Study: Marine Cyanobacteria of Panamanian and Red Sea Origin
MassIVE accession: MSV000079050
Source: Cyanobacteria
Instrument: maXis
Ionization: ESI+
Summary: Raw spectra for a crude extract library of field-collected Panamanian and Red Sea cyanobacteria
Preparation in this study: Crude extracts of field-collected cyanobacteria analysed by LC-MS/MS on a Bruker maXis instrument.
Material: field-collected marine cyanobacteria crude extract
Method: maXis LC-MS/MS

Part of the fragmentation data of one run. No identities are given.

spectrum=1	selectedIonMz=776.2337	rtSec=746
peak_mz, height %
223.0627, 34
266.9999, 14
281.0502, 29
285.0097, 35
297.0833, 15
299.0616, 44
341.0182, 19
355.0702, 74
356.0704, 32
357.0680, 17
359.0285, 31
371.1013, 100
372.1025, 33
373.0994, 15
429.0876, 20
445.1206, 53
446.1205, 22
503.1068, 27

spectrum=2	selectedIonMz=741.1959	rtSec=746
peak_mz, height %
149.0446, 30
221.0841, 18
225.0431, 21
239.0953, 19
281.0517, 59
282.0523, 14
299.0620, 100
300.0623, 24
301.0597, 16
341.0171, 20
355.0695, 29
359.0285, 28
429.0889, 53
430.0898, 29
503.1066, 76
504.1075, 38
505.1050, 26
738.6255, 15

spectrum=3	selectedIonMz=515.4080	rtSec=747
peak_mz, height %
149.0443, 4
167.0514, 4
191.1809, 5
193.1200, 73
194.1233, 7
227.2043, 5
237.1101, 37
238.1112, 4
281.0527, 5
299.0602, 8
312.2613, 3
415.0380, 4
471.4278, 4
512.3214, 3
512.5094, 4
513.4013, 4
513.5170, 4
515.4069, 100

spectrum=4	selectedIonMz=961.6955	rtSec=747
peak_mz, height %
317.2086, 40
319.2260, 23
413.3298, 14
433.2931, 29
515.4178, 16
549.3764, 28
551.3932, 39
552.3893, 16
727.5108, 18
728.5089, 14
729.5250, 31
730.5277, 15
731.5358, 17
732.5275, 14
843.5925, 14
845.6016, 25
959.6793, 100
961.6913, 95

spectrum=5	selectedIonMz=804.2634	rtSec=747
peak_mz, height %
301.0598, 18
311.1466, 15
355.0730, 35
392.1601, 18
503.1140, 21
505.0944, 16
520.1296, 18
522.3865, 17
523.3959, 16
742.1796, 15
788.5677, 18
800.1616, 29
801.1559, 23
801.5602, 42
802.1652, 26
802.5506, 20
802.6089, 36
804.2646, 100

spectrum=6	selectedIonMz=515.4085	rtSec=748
peak_mz, height %
111.0457, 4
149.0446, 8
152.0764, 4
193.1199, 73
194.1257, 9
225.0492, 6
237.1100, 44
238.1127, 14
239.1213, 4
281.0550, 4
299.0596, 15
300.0565, 4
415.0384, 5
503.1046, 6
509.3362, 4
512.5135, 4
513.4098, 7
515.4057, 100

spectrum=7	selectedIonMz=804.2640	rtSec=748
peak_mz, height %
299.0654, 13
300.0630, 19
311.1093, 15
355.0721, 15
356.3137, 11
359.0181, 15
372.0988, 15
445.1066, 17
503.4020, 11
522.3732, 17
543.1072, 15
800.1508, 22
801.1570, 45
801.5669, 32
802.1628, 26
802.5386, 36
802.5965, 20
804.2580, 100

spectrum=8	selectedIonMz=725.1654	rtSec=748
peak_mz, height %
104.1056, 29
236.1476, 47
239.0939, 23
281.0497, 77
299.0604, 100
300.0659, 30
301.0628, 38
355.0725, 25
429.0870, 36
470.3759, 21
472.3590, 23
474.3770, 51
488.3941, 34
490.3727, 29
503.1030, 51
504.1120, 29
721.6151, 29
722.6020, 24

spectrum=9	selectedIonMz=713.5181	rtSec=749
peak_mz, height %
227.1955, 2
236.1519, 5
246.1986, 2
279.0937, 2
285.1566, 2
296.3333, 2
350.1996, 2
387.1047, 2
456.3606, 2
474.3837, 8
475.3933, 3
481.4255, 2
709.5806, 3
710.6023, 5
710.6188, 5
711.5006, 3
711.5942, 4
713.5156, 100

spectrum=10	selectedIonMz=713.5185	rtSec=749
peak_mz, height %
144.1016, 3
236.1483, 8
237.1513, 3
267.0917, 2
371.2325, 2
378.2991, 2
433.2282, 2
456.3687, 2
460.3968, 4
474.3791, 12
475.3801, 4
514.3318, 2
554.4018, 2
709.5690, 2
709.6270, 3
710.5961, 7
711.5963, 5
713.5172, 100

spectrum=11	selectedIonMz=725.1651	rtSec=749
peak_mz, height %
104.1080, 29
132.1006, 45
236.1469, 78
281.0505, 37
299.0634, 70
341.0165, 34
355.0744, 38
474.3768, 100
488.3920, 86
489.3974, 50
503.1099, 53
504.1075, 36
535.2827, 30
721.6429, 32
722.4825, 36
722.5821, 40
723.4924, 43
723.6262, 32

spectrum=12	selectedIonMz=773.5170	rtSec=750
peak_mz, height %
223.0635, 28
225.0444, 16
266.9990, 18
281.0513, 31
285.0094, 28
297.0818, 19
299.0629, 39
341.0194, 20
355.0711, 67
356.0714, 25
359.0287, 28
371.1012, 100
372.1017, 30
429.0871, 19
445.1208, 41
446.1199, 16
503.1104, 20
773.5164, 25

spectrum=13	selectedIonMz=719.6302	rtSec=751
peak_mz, height %
116.0699, 17
177.1693, 5
221.0847, 7
263.2347, 9
265.2509, 4
334.3107, 5
350.2694, 10
378.3018, 38
379.3051, 10
380.3174, 28
381.3202, 9
437.3753, 5
438.3738, 5
439.3831, 5
661.4683, 4
716.4886, 5
716.6203, 8
719.6290, 100

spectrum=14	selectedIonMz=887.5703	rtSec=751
peak_mz, height %
367.1400, 10
532.2347, 12
533.2554, 9
539.2413, 18
547.2694, 13
548.2499, 10
549.2523, 19
591.2533, 14
592.2645, 25
594.2863, 12
607.2872, 56
609.2711, 48
610.2829, 17
611.2553, 11
776.5258, 10
871.5650, 11
885.5895, 45
887.5669, 100

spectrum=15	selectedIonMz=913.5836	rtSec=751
peak_mz, height %
469.3309, 44
470.3361, 19
565.2491, 16
575.2650, 36
579.2610, 15
591.2555, 16
607.2592, 19
609.2685, 14
634.2776, 18
635.2823, 48
636.2883, 19
637.2943, 14
638.3098, 20
639.3028, 17
640.2886, 16
885.5481, 15
911.5913, 16
913.5884, 100

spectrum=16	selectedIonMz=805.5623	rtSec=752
peak_mz, height %
146.1155, 3
209.0987, 4
236.1520, 4
237.1605, 4
290.0641, 3
293.1104, 4
311.1128, 3
445.2710, 4
504.3686, 7
522.3746, 19
523.3833, 5
551.1819, 3
594.2585, 8
788.5858, 6
802.5398, 7
803.5551, 5
803.6085, 9
805.5605, 100

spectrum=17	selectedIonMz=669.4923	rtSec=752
peak_mz, height %
161.0945, 3
228.2036, 3
309.2759, 3
322.3022, 3
352.2872, 9
380.3120, 3
411.3595, 2
411.3893, 4
429.0848, 2
430.3640, 3
458.3426, 3
665.4778, 3
666.4998, 2
666.5941, 6
667.4252, 2
667.4968, 3
667.5972, 13
669.4872, 100

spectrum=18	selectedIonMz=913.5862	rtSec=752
peak_mz, height %
469.3311, 32
470.3326, 27
521.2522, 11
575.2602, 29
576.2649, 15
579.2601, 29
607.2510, 12
608.2652, 13
635.2841, 35
636.2853, 16
637.2928, 13
639.2794, 18
639.3114, 20
885.5496, 10
886.5508, 10
910.7236, 10
911.5104, 10
913.5793, 100

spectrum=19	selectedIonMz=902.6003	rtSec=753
peak_mz, height %
156.0639, 12
174.0760, 14
303.1188, 14
318.1206, 10
331.1163, 13
349.1270, 23
350.1426, 45
388.1762, 14
406.1887, 10
624.2439, 11
729.4613, 10
782.5594, 15
842.5771, 18
845.5272, 11
899.5768, 18
899.6392, 19
900.5722, 27
902.5933, 100

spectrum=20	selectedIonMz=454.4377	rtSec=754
peak_mz, height %
142.0567, 8
206.1575, 8
243.1191, 9
286.2632, 6
378.4077, 7
451.3558, 7
452.4307, 10
454.4399, 100

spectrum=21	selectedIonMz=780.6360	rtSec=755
peak_mz, height %
118.0870, 9
236.1477, 8
252.1445, 36
253.1469, 13
313.2721, 10
454.3887, 8
498.3780, 28
499.3813, 8
500.3929, 12
514.3757, 7
516.3903, 66
517.3907, 30
518.3961, 7
762.6230, 9
763.6190, 9
777.5702, 10
778.6160, 21
780.6365, 100

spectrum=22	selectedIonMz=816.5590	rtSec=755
peak_mz, height %
259.0972, 28
287.0911, 35
293.1830, 22
323.1128, 55
341.1295, 30
362.1653, 42
538.2581, 39
539.2604, 46
540.2565, 22
647.3675, 23
704.4377, 26
756.5330, 33
759.5049, 45
760.5038, 25
813.5521, 26
814.5531, 33
814.6047, 25
816.5625, 100

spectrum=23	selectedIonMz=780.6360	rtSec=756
peak_mz, height %
118.0863, 5
178.1098, 5
236.1546, 8
237.1543, 4
252.1472, 21
436.3826, 5
454.4078, 6
498.3761, 19
499.3863, 12
500.3907, 11
501.3886, 4
514.3717, 8
515.4160, 6
516.3870, 76
517.3893, 25
518.4064, 5
778.6229, 14
780.6346, 100

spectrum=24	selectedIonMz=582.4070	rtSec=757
peak_mz, height %
133.0663, 14
135.0820, 9
145.1020, 9
147.1181, 11
159.1202, 11
165.1271, 100
166.1301, 10
183.1167, 13
195.1189, 9
203.1429, 14
205.1562, 21
210.1386, 9
258.1999, 9
282.2827, 12
490.3465, 11
550.4190, 12
580.5057, 32
582.4011, 14

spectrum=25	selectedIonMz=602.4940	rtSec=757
peak_mz, height %
124.1192, 5
273.1869, 5
376.2689, 9
382.8051, 5
402.3008, 5
419.2942, 5
452.7559, 5
454.4408, 5
492.2296, 5
516.2545, 5
598.3813, 5
599.4794, 12
599.5346, 7
600.4132, 9
600.4796, 31
600.5490, 47
600.6241, 5
602.4901, 100

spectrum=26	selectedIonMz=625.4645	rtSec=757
peak_mz, height %
221.0385, 3
264.2680, 4
297.1456, 2
311.2914, 2
340.3568, 5
361.0753, 3
402.2888, 4
482.4632, 2
590.6586, 2
610.5510, 2
622.4720, 3
622.5154, 2
623.6260, 3
625.4628, 100

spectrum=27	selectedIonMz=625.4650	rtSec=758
peak_mz, height %
147.1052, 3
151.1093, 4
161.1273, 6
253.1941, 3
264.2700, 5
266.2702, 3
282.2792, 3
283.2552, 3
310.2769, 5
330.3570, 3
588.5300, 6
606.5416, 3
619.4879, 3
621.4943, 3
622.7019, 3
623.5409, 3
623.9609, 3
625.4644, 100

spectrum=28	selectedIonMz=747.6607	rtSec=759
peak_mz, height %
104.1076, 10
291.2703, 9
380.3186, 9
406.3311, 55
407.3335, 22
465.4008, 16
466.4041, 7
488.3911, 9
500.4056, 8
629.5475, 8
688.4974, 8
709.3805, 100
710.3822, 39
711.3813, 20
712.3790, 12
744.6589, 7
745.5803, 9
747.6611, 100

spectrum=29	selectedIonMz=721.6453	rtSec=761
peak_mz, height %
116.0713, 8
265.2500, 3
308.2958, 3
336.3236, 3
352.2851, 7
353.2814, 3
370.2968, 3
378.3009, 9
380.3142, 34
381.3188, 10
382.3131, 3
411.3603, 3
437.3739, 3
439.3915, 5
474.3706, 4
719.4863, 3
719.6276, 32
721.6424, 100

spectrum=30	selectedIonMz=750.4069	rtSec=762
peak_mz, height %
406.3316, 19
407.3344, 6
465.4018, 3
488.3979, 5
489.3934, 3
500.3929, 3
693.3486, 3
695.3459, 4
709.3821, 100
710.3833, 48
711.3826, 46
712.3821, 18
713.3837, 4
747.6607, 24
748.5237, 5
748.5869, 4
748.6675, 18

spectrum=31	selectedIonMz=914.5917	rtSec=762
peak_mz, height %
339.2853, 16
354.1665, 9
360.1886, 9
383.2878, 9
400.1714, 17
418.1854, 12
419.1829, 10
565.2420, 11
575.2673, 9
591.2657, 10
607.2558, 14
609.2595, 9
634.2772, 12
635.2901, 18
636.2888, 12
639.2789, 20
854.5704, 13
914.5965, 100

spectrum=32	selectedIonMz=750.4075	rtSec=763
peak_mz, height %
116.0701, 5
406.3296, 14
407.3345, 4
465.4032, 4
516.3879, 5
694.3505, 3
709.3795, 100
710.3843, 49
711.3794, 49
712.3835, 19
713.3848, 3
747.6599, 24
748.6694, 22

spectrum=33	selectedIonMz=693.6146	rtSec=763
peak_mz, height %
116.0721, 6
129.1042, 3
236.1457, 4
237.2250, 4
324.2483, 3
350.2690, 7
352.2868, 12
353.2877, 7
366.2926, 4
380.3181, 23
381.3159, 11
409.3457, 6
439.3902, 4
691.1447, 4
691.4600, 5
691.5192, 5
691.5936, 4
693.6149, 100

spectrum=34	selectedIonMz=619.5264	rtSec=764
peak_mz, height %
264.2727, 3
322.2568, 3
562.2975, 2
616.4518, 2
616.5079, 3
617.4196, 3
617.4633, 3
617.5185, 3
619.5283, 100

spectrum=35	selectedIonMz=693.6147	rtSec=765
peak_mz, height %
116.0686, 5
350.2650, 12
351.2677, 4
352.2838, 17
353.2806, 7
366.2949, 4
380.3137, 29
381.3169, 6
387.3009, 4
411.3588, 4
439.3880, 7
472.3587, 4
690.4944, 5
691.1354, 13
691.3907, 8
691.4592, 5
691.5856, 6
693.6146, 100

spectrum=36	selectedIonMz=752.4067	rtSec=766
peak_mz, height %
407.3352, 3
495.2912, 11
516.3870, 3
693.3448, 5
695.3508, 4
709.3797, 100
710.3820, 59
711.3796, 66
712.3809, 22
713.3831, 5
748.6599, 4
749.5156, 23
750.5204, 13

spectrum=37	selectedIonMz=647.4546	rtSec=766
peak_mz, height %
115.0826, 6
147.1163, 8
190.1222, 9
210.1123, 5
286.1440, 7
304.1456, 6
311.3360, 6
347.1771, 10
348.1792, 7
363.1815, 6
424.1971, 7
424.4004, 5
441.2938, 11
442.2948, 7
535.3241, 13
536.3233, 8
645.4915, 9
647.4504, 100

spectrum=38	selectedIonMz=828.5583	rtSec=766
peak_mz, height %
118.1235, 14
288.1596, 12
295.1232, 12
306.1699, 14
334.1610, 14
374.1716, 14
551.2742, 11
656.4161, 13
658.4313, 11
661.3859, 15
768.5344, 20
769.5358, 21
770.5543, 18
825.5508, 29
825.6208, 11
826.5692, 24
826.6418, 15
828.5591, 100

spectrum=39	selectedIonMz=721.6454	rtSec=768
peak_mz, height %
116.0704, 8
144.1008, 2
175.1442, 2
265.2550, 3
337.3202, 2
352.2838, 5
353.2862, 2
378.2990, 5
379.3082, 2
380.3157, 69
381.3189, 16
398.3264, 3
411.3616, 2
439.3884, 12
440.3918, 3
719.6288, 12
721.6442, 100

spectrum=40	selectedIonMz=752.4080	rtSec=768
peak_mz, height %
495.2917, 5
693.3448, 4
709.3808, 100
710.3831, 54
711.3798, 54
712.3824, 25
713.3816, 4
748.6646, 4
749.5142, 17
750.5202, 11

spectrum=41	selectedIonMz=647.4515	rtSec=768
peak_mz, height %
189.1667, 5
211.0630, 6
291.1103, 6
292.1158, 3
304.1599, 3
347.1767, 10
349.1255, 3
403.2326, 3
423.1986, 6
441.2891, 11
475.3077, 3
479.2684, 3
535.3226, 11
536.3261, 3
537.3404, 3
587.4368, 3
645.4768, 6
647.4530, 100

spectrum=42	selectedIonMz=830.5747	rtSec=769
peak_mz, height %
147.1202, 9
277.1050, 11
288.1545, 7
295.1173, 14
306.1726, 11
332.1418, 9
334.1650, 14
657.4219, 8
658.4286, 9
718.4489, 9
754.6088, 8
768.5297, 10
770.5511, 17
771.5542, 8
772.5669, 9
827.5466, 8
828.5529, 54
830.5731, 100

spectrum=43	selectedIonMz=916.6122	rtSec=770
peak_mz, height %
227.1946, 71
255.2307, 55
331.2545, 32
360.2444, 34
361.1798, 29
378.1934, 50
475.2585, 30
552.2729, 30
607.2475, 58
635.2838, 35
639.2776, 48
640.2726, 34
855.5651, 35
856.5833, 40
913.5867, 63
913.6173, 60
914.5985, 100
916.6083, 99

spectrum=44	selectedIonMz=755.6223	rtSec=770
peak_mz, height %
236.1508, 4
252.1466, 7
490.3714, 7
516.3884, 4
517.3956, 4
655.3171, 3
695.3448, 6
696.3575, 5
710.3809, 21
711.3803, 100
712.3822, 54
713.3876, 19
714.3950, 5
751.5402, 4
752.6412, 8
753.6385, 7
755.6189, 13

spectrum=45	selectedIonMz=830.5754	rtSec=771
peak_mz, height %
242.1573, 7
260.1680, 6
277.1070, 7
288.1616, 6
295.1158, 7
306.1648, 5
334.1646, 18
352.1778, 9
474.3698, 6
656.4068, 11
658.4313, 9
659.4348, 7
710.5258, 8
768.5325, 7
770.5567, 22
771.5553, 8
828.5569, 28
830.5747, 100

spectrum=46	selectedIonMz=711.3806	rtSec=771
peak_mz, height %
144.1013, 8
236.1494, 43
237.1527, 7
285.0072, 6
355.0738, 12
366.3004, 9
371.1030, 11
429.0902, 5
454.3539, 7
455.3546, 9
456.3560, 5
472.3624, 60
473.3710, 32
474.3758, 15
475.4152, 6
707.6245, 23
708.5792, 100
709.5811, 77

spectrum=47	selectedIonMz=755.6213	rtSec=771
peak_mz, height %
236.1478, 4
252.1453, 4
488.3943, 4
489.3929, 5
500.3873, 4
516.3848, 8
694.3524, 5
695.3498, 5
709.3715, 4
710.3812, 22
711.3808, 100
712.3831, 60
713.3863, 19
751.6492, 6
752.6418, 12
753.6320, 10
753.6494, 9
755.6247, 12

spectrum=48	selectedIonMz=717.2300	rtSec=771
peak_mz, height %
116.0682, 9
237.0767, 5
265.2540, 5
332.2969, 5
334.3126, 6
336.3240, 5
352.2884, 6
371.0993, 6
378.2986, 17
379.3064, 8
380.3159, 100
381.3197, 17
430.0894, 8
439.3894, 20
440.3890, 8
714.6139, 10
715.5220, 6
715.6337, 5

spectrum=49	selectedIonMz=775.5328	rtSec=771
peak_mz, height %
252.1453, 10
355.0643, 8
406.3305, 9
465.3962, 10
495.2907, 14
496.3028, 7
498.3759, 5
500.3995, 9
514.3949, 7
516.3858, 8
521.3137, 19
522.3124, 5
551.2824, 12
772.5972, 9
772.6385, 7
773.5421, 5
773.6012, 5
775.5338, 100

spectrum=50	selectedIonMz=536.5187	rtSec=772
peak_mz, height %
147.1168, 3
156.0999, 3
210.1415, 5
271.2690, 4
281.2990, 4
282.2775, 5
354.3070, 2
408.2346, 4
453.7924, 2
489.8063, 4
507.2689, 3
533.4851, 4
534.5042, 15
534.6219, 4
536.5178, 100

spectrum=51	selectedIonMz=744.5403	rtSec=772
peak_mz, height %
205.0849, 38
223.0967, 16
233.0795, 12
251.0916, 85
252.0971, 14
269.1003, 20
406.3324, 60
407.3317, 18
463.2258, 17
465.4054, 18
575.3569, 19
635.3836, 12
636.3820, 11
687.4782, 19
709.3798, 100
742.5231, 36
742.6132, 15
744.5381, 45

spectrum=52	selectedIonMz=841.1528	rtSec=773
peak_mz, height %
118.1219, 12
147.0616, 12
283.0475, 9
401.9742, 11
509.2164, 11
565.2412, 15
566.2569, 12
581.0825, 10
601.4070, 10
775.5243, 11
837.5645, 20
837.7369, 10
838.2027, 13
839.1898, 19
839.4918, 12
839.5596, 17
839.6091, 13
841.1522, 100

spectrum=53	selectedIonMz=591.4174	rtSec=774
peak_mz, height %
95.0821, 3
136.0627, 2
146.1165, 3
161.1324, 3
310.3051, 3
311.2540, 5
313.2783, 2
337.2733, 3
339.2829, 3
355.0723, 3
487.3456, 3
500.3576, 2
573.4891, 4
574.5341, 3
588.5142, 7
589.2278, 3
589.3952, 16
591.4169, 100

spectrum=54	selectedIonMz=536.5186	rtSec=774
peak_mz, height %
256.1028, 3
282.2754, 9
300.2997, 2
333.6618, 3
354.3128, 2
354.8083, 2
402.2963, 3
412.3736, 2
434.2435, 3
453.7843, 5
489.8007, 6
495.3942, 2
533.4839, 2
534.3920, 2
534.4998, 14
536.5162, 100

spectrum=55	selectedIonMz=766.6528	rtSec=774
peak_mz, height %
107.0829, 9
145.1070, 10
175.1322, 11
236.1472, 29
406.3302, 13
470.3717, 10
482.3816, 14
500.3920, 32
501.3945, 16
502.4077, 30
503.4070, 13
514.3622, 9
528.4139, 11
763.4984, 18
763.6505, 19
764.5146, 15
764.6432, 65
766.6532, 100

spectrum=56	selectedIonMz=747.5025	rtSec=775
peak_mz, height %
205.0858, 10
233.0812, 16
251.0911, 43
252.0942, 6
269.1010, 28
403.2093, 7
406.3316, 24
407.3355, 8
575.3536, 11
635.3736, 6
687.4774, 15
688.4843, 10
709.3792, 53
710.3831, 24
711.3764, 24
744.5368, 16
745.5417, 11
747.5002, 100

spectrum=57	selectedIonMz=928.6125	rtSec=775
peak_mz, height %
308.1629, 8
344.1816, 14
372.1793, 13
390.1909, 14
391.1834, 7
549.2420, 7
550.2355, 9
591.2511, 7
607.2579, 9
608.2645, 17
609.2706, 34
610.2657, 14
651.2722, 15
868.5936, 20
869.5862, 8
870.5830, 7
887.5570, 7
928.6077, 100

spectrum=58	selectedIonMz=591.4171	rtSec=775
peak_mz, height %
136.0618, 10
159.0413, 8
242.1223, 6
310.3116, 12
311.2592, 6
337.2831, 8
499.3583, 6
537.7062, 8
573.4869, 7
575.4926, 6
588.4091, 11
588.5033, 19
589.3994, 100
589.5032, 15
591.4142, 88

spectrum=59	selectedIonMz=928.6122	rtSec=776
peak_mz, height %
326.1784, 10
344.1866, 12
372.1787, 20
373.1848, 9
390.1937, 14
549.2488, 11
607.2541, 12
608.2599, 48
609.2701, 41
610.2761, 25
651.2770, 17
652.2843, 19
868.5868, 22
869.6226, 11
870.6187, 10
887.5777, 20
925.5346, 9
928.6155, 100

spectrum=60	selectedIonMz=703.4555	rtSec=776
peak_mz, height %
144.1019, 6
162.1139, 4
216.1900, 4
236.1499, 27
366.3005, 8
367.2793, 4
380.3214, 5
401.3129, 4
454.3552, 13
472.3629, 73
589.3826, 4
617.4750, 4
663.4041, 4
700.5630, 3
700.6182, 5
701.4941, 6
701.6650, 4
703.4538, 100
